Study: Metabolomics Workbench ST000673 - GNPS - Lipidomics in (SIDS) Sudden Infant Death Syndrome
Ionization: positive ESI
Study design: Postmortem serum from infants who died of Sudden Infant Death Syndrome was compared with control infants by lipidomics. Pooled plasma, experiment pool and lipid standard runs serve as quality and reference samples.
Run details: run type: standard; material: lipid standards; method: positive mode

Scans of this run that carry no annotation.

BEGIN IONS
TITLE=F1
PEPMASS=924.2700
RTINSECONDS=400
223.0638 2
266.9992 3
281.0509 6
297.0825 2
341.0179 8
355.0704 26
371.1021 26
429.0896 22
445.1201 16
503.1074 3
519.1400 3
651.1464 1
889.2356 14
924.2715 100
END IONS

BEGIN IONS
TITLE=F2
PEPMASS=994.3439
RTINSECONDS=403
88.1133 23
355.0609 5
872.3978 2
932.4136 6
934.3605 4
934.4986 8
958.3644 2
994.3522 100
END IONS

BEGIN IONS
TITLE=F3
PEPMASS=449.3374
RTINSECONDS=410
59.0631 46
88.1132 1
350.3413 1
389.0106 1
449.3414 100
END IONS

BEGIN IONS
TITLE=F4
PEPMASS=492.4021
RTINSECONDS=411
60.0829 2
88.1144 3
100.1135 3
101.1080 3
102.1281 100
149.0281 3
251.0467 6
307.1151 5
363.1703 22
391.2909 3
419.2383 11
475.2971 30
492.4035 61
END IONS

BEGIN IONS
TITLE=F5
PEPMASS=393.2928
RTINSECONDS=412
71.0871 3
113.1361 2
123.0318 2
149.0227 45
150.0264 41
151.0279 34
167.0338 6
168.0368 7
169.0363 5
263.1569 3
272.9363 2
280.1622 6
281.1649 5
393.2943 100
END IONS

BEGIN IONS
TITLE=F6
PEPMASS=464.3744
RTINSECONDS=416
74.0987 86
88.1120 3
149.0236 4
171.1379 4
341.0245 3
343.0175 6
431.0913 4
447.1019 3
447.1263 7
447.3542 8
464.3718 100
END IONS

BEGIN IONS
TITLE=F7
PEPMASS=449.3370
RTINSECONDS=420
59.0635 48
88.1176 1
350.3438 2
414.3029 1
449.3416 100
END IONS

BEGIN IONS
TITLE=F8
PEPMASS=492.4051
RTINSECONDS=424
74.1002 3
100.1091 4
101.1086 14
102.1284 100
251.0476 9
307.1095 23
325.2145 4
363.1708 32
363.1904 4
419.2252 21
475.3032 30
475.3223 11
492.4006 90
END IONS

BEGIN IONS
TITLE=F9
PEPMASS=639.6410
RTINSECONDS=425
88.1135 45
252.2707 1
264.2688 18
282.2793 2
504.5166 1
516.5152 4
534.5250 49
552.5353 19
639.6388 100
END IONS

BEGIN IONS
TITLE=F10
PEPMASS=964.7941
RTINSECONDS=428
413.2637 18
574.5150 100
964.7861 46
END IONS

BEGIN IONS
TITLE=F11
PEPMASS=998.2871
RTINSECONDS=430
223.0631 1
266.9986 2
281.0511 6
297.0825 1
341.0166 6
355.0699 18
371.1017 20
415.0352 1
429.0881 15
445.1199 13
503.1046 8
519.1400 3
963.2468 12
998.2872 100
END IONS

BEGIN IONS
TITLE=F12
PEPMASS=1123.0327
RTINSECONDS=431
445.1139 9
558.5316 61
559.5585 10
569.4509 10
570.3741 20
574.5212 100
575.5211 46
575.5533 10
576.4967 15
847.2613 66
847.7703 48
1061.3470 20
1063.3584 12
1105.2700 27
END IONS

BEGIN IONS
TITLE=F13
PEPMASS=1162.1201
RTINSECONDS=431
59.0660 3
610.5663 11
610.5993 100
1100.5873 29
1102.4985 14
END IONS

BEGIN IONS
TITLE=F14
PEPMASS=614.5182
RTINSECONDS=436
83.0869 2
100.1127 27
133.0847 1
281.0154 1
429.2340 4
563.3461 2
579.3731 2
597.3976 1
614.5171 100
END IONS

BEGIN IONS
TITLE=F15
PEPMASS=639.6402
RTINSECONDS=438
88.1135 47
264.2692 60
282.2735 16
501.3714 8
534.5251 100
552.5341 30
552.5713 9
END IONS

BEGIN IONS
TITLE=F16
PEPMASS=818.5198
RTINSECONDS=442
445.2029 5
488.2448 2
715.4576 15
758.4991 100
818.5179 45
END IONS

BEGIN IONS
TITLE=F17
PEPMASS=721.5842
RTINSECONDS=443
579.5365 10
580.5388 100
END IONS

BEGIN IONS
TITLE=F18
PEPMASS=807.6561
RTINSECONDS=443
579.5372 100
580.5359 8
720.5562 75
807.6584 71
END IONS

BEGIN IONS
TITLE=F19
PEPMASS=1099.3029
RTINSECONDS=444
184.0745 4
579.5377 32
580.5411 5
720.5518 8
742.5380 4
762.6047 14
763.6149 12
784.5806 6
784.6034 3
785.5888 7
823.5492 3
851.4378 7
1095.7780 3
1099.3033 100
END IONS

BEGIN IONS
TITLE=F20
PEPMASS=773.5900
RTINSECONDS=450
184.0735 16
492.3422 2
579.5387 3
601.5173 7
725.5116 13
762.6026 100
763.6074 12
773.5917 15
END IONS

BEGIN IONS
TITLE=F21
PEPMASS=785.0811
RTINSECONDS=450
146.9818 18
455.2541 4
579.5340 18
580.5392 21
601.5159 46
602.5204 50
725.5073 64
726.5126 93
783.0728 3
785.0849 100
END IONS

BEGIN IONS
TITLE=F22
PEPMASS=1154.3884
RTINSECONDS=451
184.0722 7
725.4996 7
762.6010 79
763.6003 16
784.5827 100
785.5835 21
920.5464 2
1154.3843 72
END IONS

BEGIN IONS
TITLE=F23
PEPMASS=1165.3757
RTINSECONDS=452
601.5145 4
725.5089 7
784.5834 100
785.5865 17
1165.3802 70
END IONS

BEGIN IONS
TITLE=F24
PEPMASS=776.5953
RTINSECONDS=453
579.5355 11
585.5479 2
591.3586 4
601.5175 6
607.4014 2
663.4530 5
709.5375 6
716.4636 18
725.5107 9
759.5512 2
767.5984 2
768.6088 63
769.6108 8
776.5884 100
END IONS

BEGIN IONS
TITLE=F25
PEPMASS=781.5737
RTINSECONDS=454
118.1225 4
433.2692 1
492.2788 1
492.3438 15
493.3453 1
579.5364 4
646.4457 5
646.9449 1
654.2736 1
663.4518 2
721.4764 1
741.4642 1
743.4619 1
781.5736 100
END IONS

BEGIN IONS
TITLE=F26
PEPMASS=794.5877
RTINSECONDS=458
132.1380 42
601.5164 19
683.2687 2
699.2814 25
758.4992 18
784.5753 16
794.5847 100
END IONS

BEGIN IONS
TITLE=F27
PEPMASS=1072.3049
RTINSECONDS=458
281.0496 5
297.0883 2
341.0174 4
355.0696 14
371.0971 15
415.0411 2
429.0876 9
445.1198 9
503.1038 6
519.1475 3
577.1147 2
784.5814 4
1037.2665 11
1072.3054 100
END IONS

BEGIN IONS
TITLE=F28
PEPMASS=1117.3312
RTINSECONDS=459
59.0620 3
355.0682 3
537.4078 10
538.3940 4
784.5903 31
784.6041 6
785.5956 6
951.0019 8
1032.4690 2
1055.4252 2
1056.4319 8
1057.4895 2
1117.3387 100
END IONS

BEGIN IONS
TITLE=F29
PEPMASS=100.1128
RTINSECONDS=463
55.0575 76
55.0782 2
58.0677 7
83.0875 67
100.1138 100
END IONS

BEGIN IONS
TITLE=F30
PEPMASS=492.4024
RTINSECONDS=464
60.0839 2
100.1135 4
101.1153 3
102.1282 100
307.1006 4
307.1140 6
363.1741 17
419.2201 3
419.2372 9
475.2967 22
492.4037 60
END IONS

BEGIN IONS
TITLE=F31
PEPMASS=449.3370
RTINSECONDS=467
59.0637 47
449.3406 100
END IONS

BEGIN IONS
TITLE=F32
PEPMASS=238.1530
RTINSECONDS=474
59.0527 24
84.0839 46
88.1140 100
117.9543 18
153.0843 21
154.0957 53
165.0926 32
182.0831 25
196.1070 53
196.1406 26
203.0869 18
221.1234 31
221.1513 25
221.1891 25
END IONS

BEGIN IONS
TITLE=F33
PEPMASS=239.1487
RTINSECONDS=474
59.0523 20
88.1201 25
105.0311 55
110.0227 14
119.0802 16
127.0492 40
128.0370 13
155.0464 18
163.0749 100
169.0961 19
170.0849 15
178.9798 18
197.0981 29
221.1537 26
END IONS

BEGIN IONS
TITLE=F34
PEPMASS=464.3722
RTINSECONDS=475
74.0978 99
88.1110 8
149.0235 11
431.0791 4
447.1293 14
464.3777 100
END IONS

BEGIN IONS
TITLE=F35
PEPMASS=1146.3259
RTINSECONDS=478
221.0841 1
266.9989 1
281.0515 3
341.0185 4
355.0704 14
371.1021 13
429.0895 12
445.1212 9
503.1070 4
519.1408 2
577.1266 1
1095.2590 1
1111.2888 12
1146.3279 100
END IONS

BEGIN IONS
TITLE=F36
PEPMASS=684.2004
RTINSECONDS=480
147.0656 1
207.0324 3
221.0849 5
266.9995 2
281.0519 3
295.1053 1
341.0184 18
355.0710 12
400.9842 2
429.0901 28
445.1188 1
475.0031 1
489.0566 1
684.2050 100
END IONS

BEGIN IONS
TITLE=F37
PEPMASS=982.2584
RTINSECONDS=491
207.0352 1
223.0620 2
266.9966 1
281.0516 5
297.0806 2
341.0177 4
355.0695 17
371.1018 17
415.0290 1
429.0914 8
445.1199 11
503.1055 2
519.1331 3
982.2578 100
END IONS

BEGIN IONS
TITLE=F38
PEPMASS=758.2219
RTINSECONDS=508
147.0654 2
207.0319 1
221.0837 3
266.9998 1
281.0511 16
295.1035 1
326.9663 1
341.0180 7
355.0702 5
415.0372 5
429.0892 9
503.1075 13
741.1924 1
758.2219 100
END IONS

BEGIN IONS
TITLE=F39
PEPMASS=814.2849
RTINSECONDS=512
74.0967 27
629.5499 9
745.5051 82
745.5663 8
747.4888 38
754.8172 14
761.4957 6
761.5366 10
763.5098 71
773.4311 8
779.5134 6
779.5397 15
796.1619 8
814.2872 100
END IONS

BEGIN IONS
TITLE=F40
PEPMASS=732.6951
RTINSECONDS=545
88.1129 14
133.0856 1
177.1117 1
547.3290 6
645.6003 1
715.5216 1
732.6992 100
END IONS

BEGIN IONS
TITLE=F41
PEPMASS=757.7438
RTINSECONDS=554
83.0870 2
100.1135 27
337.2422 5
338.2451 4
696.5836 1
697.5894 14
757.7444 100
END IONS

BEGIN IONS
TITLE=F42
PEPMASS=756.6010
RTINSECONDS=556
100.1133 1
337.2431 16
397.2940 2
416.3134 1
696.5868 31
756.6067 100
END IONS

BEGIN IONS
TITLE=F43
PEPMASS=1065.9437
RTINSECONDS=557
149.0232 8
167.0346 3
261.1476 2
279.1586 9
391.2847 100
392.2818 2
408.3152 5
640.6275 65
675.6642 32
680.6169 4
1004.5603 2
1065.9355 31
END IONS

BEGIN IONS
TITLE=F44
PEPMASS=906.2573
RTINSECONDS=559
147.0631 1
207.0335 1
221.0857 3
267.0010 1
281.0520 4
295.1059 1
341.0169 5
355.0714 11
415.0389 2
429.0904 17
503.1118 2
577.1210 1
846.5426 1
906.2596 100
END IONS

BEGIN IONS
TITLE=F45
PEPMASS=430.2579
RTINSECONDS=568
88.1132 76
102.1293 31
115.0763 2
309.9366 4
311.2935 3
345.2342 3
384.3296 6
413.2242 2
413.2916 2
413.3178 5
413.3610 11
430.2583 100
END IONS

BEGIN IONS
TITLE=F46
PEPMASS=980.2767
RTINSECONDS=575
221.0847 3
281.0511 6
291.2318 3
295.1033 1
341.0181 3
355.0702 7
415.0370 2
429.0893 10
503.1075 8
655.4924 4
963.2469 1
963.7302 41
980.2798 100
END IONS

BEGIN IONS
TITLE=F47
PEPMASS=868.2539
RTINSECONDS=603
562.7911 2
563.7950 23
564.8019 21
565.8085 9
566.8110 1
579.8271 1
595.8566 1
610.8758 2
611.8774 13
612.8871 12
613.8714 1
613.8912 3
865.4517 1
868.2548 100
END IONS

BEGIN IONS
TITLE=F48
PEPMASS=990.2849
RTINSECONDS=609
266.9987 5
281.0505 13
341.0187 12
355.0702 36
356.0713 11
371.1018 36
372.1028 12
373.0986 5
429.0892 17
430.0882 7
445.1194 17
446.1203 8
503.1088 5
990.2825 100
END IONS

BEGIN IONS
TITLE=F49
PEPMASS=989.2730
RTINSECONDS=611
223.0597 5
266.9964 6
281.0517 18
341.0156 13
355.0699 41
356.0672 4
371.1030 42
372.1019 5
429.0899 19
445.1208 22
503.1069 8
888.2253 11
908.5271 9
989.2833 100
END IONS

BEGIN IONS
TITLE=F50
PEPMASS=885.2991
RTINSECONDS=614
579.8220 3
580.8287 33
581.8361 18
582.8364 1
612.8857 17
613.8903 8
885.2886 100
END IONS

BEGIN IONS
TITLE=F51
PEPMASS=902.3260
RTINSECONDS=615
596.8583 4
597.8641 57
598.8681 5
612.8864 2
613.8932 32
614.8973 2
902.3245 100
END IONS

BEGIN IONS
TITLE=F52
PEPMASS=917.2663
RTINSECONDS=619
611.8773 7
612.8853 100
613.8918 55
614.8946 4
917.2552 11
END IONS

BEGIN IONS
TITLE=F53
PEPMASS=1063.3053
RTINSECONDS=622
266.9947 7
281.0533 12
341.0160 12
355.0684 32
371.1015 41
429.0873 21
445.1204 26
613.8952 14
614.8971 8
921.3039 16
923.3081 28
1002.2723 7
1003.2820 96
1063.3024 100
END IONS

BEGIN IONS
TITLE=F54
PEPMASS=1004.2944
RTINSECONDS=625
102.1287 23
103.1315 7
613.8912 2
919.2591 2
919.2899 8
922.3009 100
1004.2962 92
END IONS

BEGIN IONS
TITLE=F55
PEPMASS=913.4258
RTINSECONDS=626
607.8542 8
608.8599 88
609.8664 100
610.8721 86
611.8788 59
612.8850 36
613.8898 16
614.8939 2
END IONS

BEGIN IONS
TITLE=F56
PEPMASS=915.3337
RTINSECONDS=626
609.8657 6
610.8716 51
611.8785 53
612.8842 37
613.8912 15
614.8937 2
915.3293 100
END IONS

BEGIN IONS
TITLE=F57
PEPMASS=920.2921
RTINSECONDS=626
612.8863 2
613.8914 34
614.8953 85
615.8985 100
616.8996 5
END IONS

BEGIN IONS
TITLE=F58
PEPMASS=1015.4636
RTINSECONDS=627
116.1035 3
116.1455 30
117.1460 8
1015.4547 100
END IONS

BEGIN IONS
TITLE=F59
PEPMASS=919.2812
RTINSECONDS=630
612.8877 3
613.8925 52
614.8964 100
615.8994 6
END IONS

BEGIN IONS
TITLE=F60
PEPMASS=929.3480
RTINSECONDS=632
608.8564 6
609.8676 7
610.8734 5
611.8809 4
612.8989 2
624.8858 16
625.8970 13
626.9034 10
627.9069 6
628.9089 4
629.9229 1
864.6093 1
912.7576 1
929.3494 100
END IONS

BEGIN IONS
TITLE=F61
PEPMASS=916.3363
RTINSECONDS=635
610.8715 3
611.8796 36
612.8864 34
613.8904 13
614.8964 1
916.3397 100
END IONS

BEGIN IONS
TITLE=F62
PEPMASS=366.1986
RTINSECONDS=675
88.1132 76
201.0461 11
223.1057 2
279.0937 100
331.2550 6
349.2667 2
366.1991 34
END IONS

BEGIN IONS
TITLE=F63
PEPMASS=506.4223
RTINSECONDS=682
88.1136 18
116.1438 100
506.4219 36
END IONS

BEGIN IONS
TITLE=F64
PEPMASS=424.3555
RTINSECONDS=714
88.1130 5
89.0612 12
133.0854 20
149.0235 2
177.1115 6
195.1224 3
239.1491 100
389.3330 3
407.3361 41
END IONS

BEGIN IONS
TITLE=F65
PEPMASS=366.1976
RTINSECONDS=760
88.1129 58
201.0444 11
279.0939 100
366.1994 28
END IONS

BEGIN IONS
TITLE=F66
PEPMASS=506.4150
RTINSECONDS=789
88.1133 27
116.1435 100
471.2260 3
506.4218 45
END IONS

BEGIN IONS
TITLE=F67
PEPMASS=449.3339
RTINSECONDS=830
59.0633 45
88.1132 1
449.3394 100
END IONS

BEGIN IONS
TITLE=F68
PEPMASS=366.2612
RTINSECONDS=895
88.1134 68
201.0455 10
223.1090 2
279.0936 100
331.2522 6
349.2065 2
349.2696 3
366.2638 28
END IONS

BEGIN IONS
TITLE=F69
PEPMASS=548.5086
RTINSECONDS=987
88.1129 4
102.1294 2
107.0499 18
149.0598 35
163.1120 5
167.0704 19
205.1234 3
219.1735 3
419.3530 88
475.4167 100
513.4210 2
531.4763 15
548.5051 89
END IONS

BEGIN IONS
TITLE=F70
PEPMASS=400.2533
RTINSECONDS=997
74.0983 3
88.1135 100
102.1291 2
271.1566 8
339.9725 2
382.3197 3
383.2816 10
383.3645 2
400.2503 54
END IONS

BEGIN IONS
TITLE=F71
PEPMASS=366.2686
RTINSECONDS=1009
88.1131 67
201.0474 10
279.0939 100
282.1809 3
331.2537 8
349.1994 3
366.2641 24
END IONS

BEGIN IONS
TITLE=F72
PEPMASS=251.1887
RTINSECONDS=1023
59.0511 3
80.9499 2
102.1274 4
107.9673 3
121.0270 8
130.9329 3
149.0229 100
149.0597 3
167.1329 4
177.0543 19
205.0856 4
209.1834 6
233.1156 3
251.1880 27
END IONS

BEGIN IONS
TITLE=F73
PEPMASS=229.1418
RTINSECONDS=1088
55.0597 9
59.0664 18
68.0600 10
83.0841 45
111.0464 19
113.9529 13
123.0743 20
127.0820 66
127.9585 100
130.9987 20
169.0633 15
187.1458 48
211.1396 17
212.1786 34
END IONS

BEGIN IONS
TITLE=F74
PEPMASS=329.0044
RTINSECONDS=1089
80.9768 2
88.1138 5
98.9858 75
162.9281 4
174.9927 31
176.9910 14
246.9301 4
247.0066 6
251.0001 19
252.9970 37
270.1447 4
310.8966 4
312.1584 6
329.0070 100
END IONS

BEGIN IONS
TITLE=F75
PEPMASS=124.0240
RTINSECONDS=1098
64.0164 17
77.0358 3
78.0354 13
79.0307 5
79.0573 2
82.9995 100
96.0801 3
101.0102 12
105.9554 5
106.0600 8
124.0248 80
END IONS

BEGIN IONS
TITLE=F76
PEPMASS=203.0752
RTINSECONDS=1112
82.9995 100
101.0096 84
101.9737 10
102.9690 17
125.0247 13
143.0192 50
143.0553 75
144.0275 12
151.0745 11
161.9692 15
168.1029 14
185.0481 10
186.1156 19
203.0762 25
END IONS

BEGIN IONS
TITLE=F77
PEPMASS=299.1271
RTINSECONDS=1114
57.0725 7
96.9524 12
130.9385 79
153.0128 6
156.1011 8
178.9873 9
187.0006 100
198.1199 8
216.9485 25
240.9848 6
243.0607 40
256.9644 5
257.9655 30
299.1269 60
END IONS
